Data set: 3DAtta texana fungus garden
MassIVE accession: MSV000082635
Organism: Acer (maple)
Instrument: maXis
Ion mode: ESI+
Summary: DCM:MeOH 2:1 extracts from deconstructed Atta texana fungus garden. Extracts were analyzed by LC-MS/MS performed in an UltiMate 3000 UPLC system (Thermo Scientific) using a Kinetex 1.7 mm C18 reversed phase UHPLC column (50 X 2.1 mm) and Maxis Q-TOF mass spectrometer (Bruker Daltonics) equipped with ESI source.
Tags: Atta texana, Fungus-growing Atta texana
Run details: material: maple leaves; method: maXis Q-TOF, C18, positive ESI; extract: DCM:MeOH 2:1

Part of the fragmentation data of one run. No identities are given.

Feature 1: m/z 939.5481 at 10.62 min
{"mzs": [556.194,557.195,558.196,574.207,629.224,630.226,631.225,632.226,661.249,939.544], "intensities": [42,18,8,8,100,54,24,7,9,7]}

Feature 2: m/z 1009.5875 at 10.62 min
{"mzs": [580.226,657.258,667.244,698.252,699.264,730.287,977.563,978.560,979.567,980.588], "intensities": [12,7,10,14,27,7,100,69,29,7]}

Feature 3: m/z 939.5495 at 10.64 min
{"mzs": [556.196,557.199,558.200,574.209,629.226,630.228,631.227,632.226,661.251,939.556], "intensities": [49,22,12,9,100,49,24,5,8,6]}

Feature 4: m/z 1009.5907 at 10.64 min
{"mzs": [580.242,629.232,630.218,666.231,669.246,699.265,701.276,977.564,978.568,979.572], "intensities": [12,16,14,11,28,27,17,100,73,39]}

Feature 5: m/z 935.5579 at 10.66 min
{"mzs": [556.197,557.200,574.206,597.232,613.265,625.230,626.239,629.226,630.230,657.261], "intensities": [57,11,9,14,12,20,8,100,15,9]}

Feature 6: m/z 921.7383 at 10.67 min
{"mzs": [362.167,380.171,381.276,591.259,592.259,597.230,904.726,919.637,919.703,921.732], "intensities": [51,100,36,49,35,32,34,32,35,33]}

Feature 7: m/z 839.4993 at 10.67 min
{"mzs": [123.118,173.155,353.269,613.479,614.484,615.484,615.507,835.646,837.666,839.499], "intensities": [6,11,15,100,27,7,9,6,7,15]}

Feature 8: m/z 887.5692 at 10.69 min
{"mzs": [515.242,516.247,547.272,575.266,576.269,577.276,609.270,613.481,869.555,887.566], "intensities": [25,13,8,100,37,7,10,8,10,52]}

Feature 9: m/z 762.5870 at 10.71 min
{"mzs": [262.143,306.131,418.259,492.337,494.344,538.338,604.468,650.461,651.463,762.587], "intensities": [5,4,4,4,4,6,4,24,9,100]}

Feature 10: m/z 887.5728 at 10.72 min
{"mzs": [515.239,575.261,576.266,593.282,608.268,609.265,613.483,869.568,885.542,887.570], "intensities": [18,52,20,24,19,27,20,19,19,100]}

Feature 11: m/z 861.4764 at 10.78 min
{"mzs": [149.142,270.981,301.225,583.251,584.258,605.231,606.228,607.243,639.508,861.477], "intensities": [2,5,2,8,4,10,3,4,3,100]}

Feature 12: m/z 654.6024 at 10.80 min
{"mzs": [187.037,262.253,263.251,280.261,281.271,298.275,316.271,356.357,636.588,637.608], "intensities": [34,89,27,100,28,31,21,32,87,31]}
